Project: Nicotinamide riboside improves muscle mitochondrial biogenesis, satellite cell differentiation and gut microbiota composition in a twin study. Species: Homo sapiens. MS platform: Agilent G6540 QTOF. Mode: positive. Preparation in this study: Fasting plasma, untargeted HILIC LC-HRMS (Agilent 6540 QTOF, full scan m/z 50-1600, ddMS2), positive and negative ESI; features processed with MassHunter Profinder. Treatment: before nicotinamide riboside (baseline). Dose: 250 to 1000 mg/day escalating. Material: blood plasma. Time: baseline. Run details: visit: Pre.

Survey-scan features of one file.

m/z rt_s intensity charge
149.023 671 4.2e2 -
277.200 671 7.5e2 -
272.258 671 5.9e2 -
383.399 671 4.1e2 -
237.171 671 4.1e2 -
665.461 672 8.5e2 -
243.209 672 7.0e2 -
520.332 672 6.3e2 -
262.252 673 9.0e2 -
352.318 673 6.6e2 -
224.129 673 5.9e2 -
344.228 674 7.2e2 -
206.190 674 6.4e2 -
279.161 674 6.0e2 -
153.139 674 5.1e2 -
211.172 674 4.3e2 -
209.161 675 6.2e2 -
422.351 675 4.7e2 -
365.345 675 4.6e2 -
266.223 675 4.6e2 -
169.085 675 4.4e2 -
181.170 675 4.3e2 -
760.583 675 4.2e2 -
313.328 675 6.9e2 -
295.225 675 6.1e2 -
213.194 675 4.6e2 -
528.432 675 4.5e2 -
337.326 676 1.0e3 -
137.071 676 7.5e2 -
124.038 676 7.4e2 -
311.184 676 5.2e2 -
462.318 676 4.8e2 1
228.157 676 4.3e2 -
309.298 676 8.3e2 -
300.202 676 8.2e2 -
325.201 676 7.7e2 -
134.096 676 5.7e2 -
432.282 676 5.6e2 -
484.410 676 5.4e2 -
364.306 676 5.3e2 -
703.542 676 3.9e2 -
372.347 677 7.0e2 -
758.570 677 5.3e2 -
290.286 678 8.7e2 -
223.990 678 6.1e2 -
388.254 678 5.7e2 -
341.355 678 5.3e2 -
216.195 678 5.2e2 -
167.154 678 4.6e2 -
466.372 678 4.2e2 -
90.935 678 1.0e3 -
206.140 678 8.1e2 -
237.232 678 8.0e2 -
256.264 678 7.4e2 -
402.355 678 4.4e2 -
251.154 678 4.3e2 -
608.385 678 4.0e2 -
150.128 679 1.5e3 -
381.340 679 9.3e2 -
462.323 679 5.7e2 -
178.123 679 4.9e2 -
258.206 679 4.7e2 -
185.165 679 4.1e2 -
419.315 679 5.2e2 -
422.350 680 6.7e2 -
511.327 680 5.0e2 -
227.174 681 1.8e3 -
157.171 681 4.8e2 -
283.180 681 4.3e2 -
300.290 681 5.8e2 -
208.169 682 6.1e2 -
476.305 682 6.0e2 -
272.258 682 5.3e2 -
228.228 682 5.1e2 -
392.286 682 4.8e2 -
379.321 682 4.3e2 -
166.123 682 4.0e2 -
601.471 682 6.5e2 -
708.504 682 5.5e2 -
256.229 682 4.5e2 -
211.088 682 4.1e2 -
394.169 683 5.9e2 -
153.137 683 5.7e2 -
402.358 683 4.8e2 -
196.127 684 5.7e2 -
152.117 684 7.7e2 -
169.086 684 6.9e2 -
429.338 684 5.7e2 -
629.503 684 5.2e2 -
365.347 684 4.9e2 -
313.327 684 4.3e2 -
234.096 685 6.7e2 -
760.584 685 5.0e2 -
367.376 685 4.4e2 -
426.361 685 4.3e2 -
203.064 686 1.1e3 -
406.202 686 4.4e2 -
62.929 686 7.5e2 -
498.401 687 6.1e2 -
251.188 687 5.4e2 -
216.160 687 4.7e2 -
440.378 687 4.2e2 -
318.024 687 3.9e2 -
199.179 687 5.6e2 -
371.327 687 4.6e2 -
383.399 687 4.4e2 -
193.143 688 1.0e3 -
230.175 688 6.6e2 -
124.039 688 6.4e2 -
306.279 688 5.5e2 -
171.147 688 4.8e2 -
665.453 689 5.0e2 -
586.455 689 4.0e2 -
454.373 689 6.4e2 -
382.336 689 4.5e2 -
484.409 689 4.3e2 -
145.076 690 5.2e2 -
396.357 690 4.8e2 -
710.206 690 8.2e2 -
528.433 690 6.1e2 -
242.219 690 5.5e2 -
139.050 691 1.4e3 -
410.348 691 6.9e2 -
226.123 691 6.6e2 -
121.088 691 5.2e2 -
453.343 691 4.8e2 -
343.296 692 7.7e2 -
341.360 692 4.6e2 -
344.227 692 4.5e2 -
585.474 692 5.7e2 -
155.118 692 5.5e2 -
364.308 692 5.4e2 -
181.169 692 5.2e2 -
711.207 692 4.4e2 -
199.129 693 1.3e3 -
365.346 693 9.6e2 -
351.329 693 9.1e2 -
675.676 693 8.7e2 1
349.294 693 6.3e2 -
123.055 693 5.9e2 -
244.263 693 5.2e2 -
732.547 693 4.7e2 -
394.164 693 9.2e2 -
672.527 693 8.0e2 -
703.541 693 4.7e2 -
369.348 693 4.1e2 -
182.135 693 4.0e2 -
645.495 693 3.9e2 -
209.164 694 8.1e2 -
440.357 694 4.9e2 -
224.128 695 8.5e2 -
283.175 695 7.5e2 -
240.196 695 7.1e2 -
131.080 695 5.1e2 -
429.343 695 4.7e2 -
251.158 695 4.7e2 -
126.110 695 4.2e2 -
237.166 695 3.9e2 -
213.142 695 8.7e2 -
138.102 695 7.2e2 -
484.400 695 6.7e2 -
508.544 695 6.3e2 -
112.039 695 5.2e2 -
107.070 695 4.8e2 -
172.133 695 4.2e2 -
700.628 695 4.1e2 -
408.332 696 6.0e2 -
157.135 696 4.8e2 -
199.181 696 4.6e2 -
163.133 697 4.3e2 -
92.933 697 6.2e2 -
200.201 697 4.1e2 -
133.077 698 6.1e2 -
111.055 698 5.4e2 -
258.206 698 4.9e2 -
298.251 698 4.2e2 -
251.184 698 5.9e2 -
290.284 698 5.4e2 -
498.409 698 4.8e2 -
318.026 698 4.5e2 -
311.185 698 4.5e2 -
379.315 698 4.4e2 -
121.087 698 4.3e2 -
179.126 698 4.2e2 -
688.518 699 6.5e2 -
440.380 699 5.7e2 -
141.102 699 5.3e2 -
235.133 699 4.4e2 -
572.460 699 4.3e2 -
229.119 699 4.3e2 -
300.206 699 4.3e2 -
466.370 699 4.0e2 -
256.228 700 5.2e2 -
136.051 700 9.1e2 -
746.561 700 5.6e2 -
211.168 700 4.7e2 -
116.106 700 4.0e2 -
178.159 701 7.6e2 -
280.239 701 6.2e2 -
279.160 701 6.0e2 -
341.133 701 5.2e2 -
484.399 701 4.6e2 -
128.108 701 4.5e2 -
421.348 701 4.5e2 -
201.105 701 4.2e2 -
251.155 701 6.2e2 -
209.200 701 5.7e2 -
252.204 701 5.4e2 -
255.206 701 5.0e2 -
104.958 701 5.0e2 -
394.164 702 8.1e2 -
208.170 702 7.4e2 -
312.162 702 4.3e2 -
272.255 702 3.9e2 -
157.170 703 9.3e2 -
125.071 703 4.3e2 -
396.356 703 6.6e2 -
344.227 703 6.4e2 -
209.161 703 6.3e2 -
155.117 703 4.6e2 -
244.263 703 4.2e2 -
213.138 704 8.6e2 -
289.293 704 6.7e2 -
182.137 704 5.3e2 -
138.102 704 5.0e2 -
645.495 704 4.8e2 -
676.675 704 4.0e2 -
223.987 704 5.7e2 -
440.356 704 4.6e2 -
199.182 704 4.0e2 -
566.568 705 6.0e2 -
288.254 705 4.5e2 -
145.076 706 6.4e2 -
89.060 706 5.9e2 -
268.227 706 4.1e2 -
378.325 706 1.1e3 -
356.317 706 6.7e2 -
135.055 706 4.7e2 -
393.322 706 4.7e2 -
356.077 706 3.9e2 -
208.134 707 5.4e2 -
211.169 707 5.0e2 -
141.103 707 4.4e2 -
211.144 707 4.4e2 -
209.165 708 9.6e2 -
462.317 708 5.2e2 -
298.047 708 5.0e2 -
123.055 708 4.3e2 -
470.368 708 4.2e2 -
225.187 708 4.1e2 -
213.142 708 8.0e2 -
542.422 708 4.8e2 -
382.328 709 5.2e2 -
197.160 709 4.8e2 -
410.348 709 6.6e2 -
152.071 709 5.3e2 -
406.201 709 4.5e2 -
147.091 709 4.4e2 -
392.342 709 4.2e2 -
242.222 710 9.5e2 -
255.208 710 5.7e2 -
134.096 710 5.6e2 -
343.293 710 5.5e2 -
156.137 710 5.0e2 -
616.480 710 4.2e2 -
454.380 711 6.4e2 -
153.102 711 4.9e2 -
183.103 711 4.1e2 -
334.308 711 8.2e2 -
225.128 711 5.2e2 -
216.193 711 4.8e2 -
214.181 712 1.0e3 -
337.329 712 7.9e2 -
498.424 712 5.2e2 -
272.224 712 4.9e2 -
708.509 712 4.7e2 -
149.070 712 4.3e2 -
144.138 712 4.3e2 -
172.169 712 6.6e2 -
352.321 712 5.0e2 -
392.287 712 4.6e2 -
454.372 713 7.4e2 -
453.345 713 5.7e2 -
672.520 713 5.2e2 -
528.428 713 4.7e2 -
336.271 713 4.5e2 -
230.173 713 4.1e2 -
229.198 714 1.3e3 -
169.090 714 5.1e2 -
283.281 714 4.9e2 -
238.192 714 4.2e2 -
209.131 714 4.1e2 -
364.308 714 7.4e2 -
300.201 714 6.5e2 -
394.317 714 5.7e2 -
252.206 714 5.3e2 -
110.060 714 4.8e2 -
178.123 715 6.0e2 -
258.207 715 4.3e2 -
440.380 715 6.8e2 -
289.293 715 5.9e2 -
211.142 715 5.1e2 -
228.159 715 4.4e2 -
165.110 715 4.3e2 -
129.102 716 1.0e3 -
223.989 716 5.0e2 -
199.182 716 4.7e2 -
182.985 716 4.4e2 -
410.351 717 6.4e2 -
245.195 717 6.3e2 -
453.355 717 4.4e2 -
309.296 717 8.9e2 -
312.159 717 5.1e2 -
703.540 717 4.8e2 -
126.110 718 5.3e2 -
484.407 718 4.6e2 -
133.077 719 8.5e2 -
181.169 719 6.1e2 -
112.039 719 5.8e2 -
290.282 719 5.0e2 -
272.256 719 4.4e2 -
251.152 719 6.2e2 -
201.101 719 5.1e2 -
676.678 719 4.7e2 -
135.055 719 4.3e2 -
356.314 719 4.3e2 -
300.205 720 6.8e2 -
279.159 720 6.8e2 -
484.390 720 5.7e2 -
138.101 720 5.6e2 -
198.185 720 5.3e2 -
209.199 720 4.8e2 -
257.223 721 9.4e2 -
176.143 721 7.0e2 -
142.123 721 5.6e2 -
322.281 722 8.5e2 -
396.356 722 5.4e2 -
153.101 722 4.7e2 -
235.131 722 3.9e2 -
201.105 722 3.9e2 -
199.128 722 1.1e3 -
155.117 722 9.3e2 -
149.023 722 5.9e2 -
167.154 722 4.5e2 -
708.510 722 4.4e2 -
400.305 722 3.9e2 -
347.316 723 6.2e2 -
240.196 723 5.7e2 -
410.347 723 5.2e2 -
659.513 723 6.6e2 -
216.196 723 6.2e2 -
572.458 723 5.2e2 -
344.230 723 4.5e2 -
440.371 724 6.6e2 -
337.323 724 6.5e2 -
352.321 724 5.8e2 -
111.091 724 5.6e2 -
252.208 724 4.7e2 -
542.429 724 4.5e2 -
184.144 724 4.3e2 -
183.108 724 3.9e2 -
245.195 725 5.8e2 -
208.171 725 4.9e2 -
383.399 725 4.3e2 -
290.288 725 4.2e2 -
197.126 725 4.0e2 -
378.328 725 9.4e2 -
337.329 725 8.3e2 -
256.175 725 6.7e2 -
235.134 725 4.9e2 -
372.347 725 4.7e2 -
311.185 725 4.5e2 -
255.205 725 4.4e2 -
322.285 726 1.1e3 -
688.522 726 6.3e2 -
297.241 726 6.0e2 -
283.175 726 5.6e2 -
394.164 726 5.6e2 -
167.118 726 7.7e2 -
172.133 726 5.1e2 -
496.337 726 4.7e2 -
228.229 726 4.3e2 -
185.165 726 4.1e2 -
453.343 726 4.0e2 -
199.180 727 7.6e2 -
193.157 727 5.1e2 -
408.332 727 4.9e2 -
170.126 727 4.0e2 -
356.319 727 4.0e2 -
440.381 728 7.3e2 -
224.129 728 6.1e2 -
141.102 728 5.0e2 -
566.567 728 4.6e2 -
716.549 728 4.5e2 -
319.284 728 7.6e2 -
601.475 728 6.4e2 -
164.143 728 5.8e2 -
326.201 728 4.2e2 -
138.102 729 5.3e2 -
288.254 729 5.1e2 -
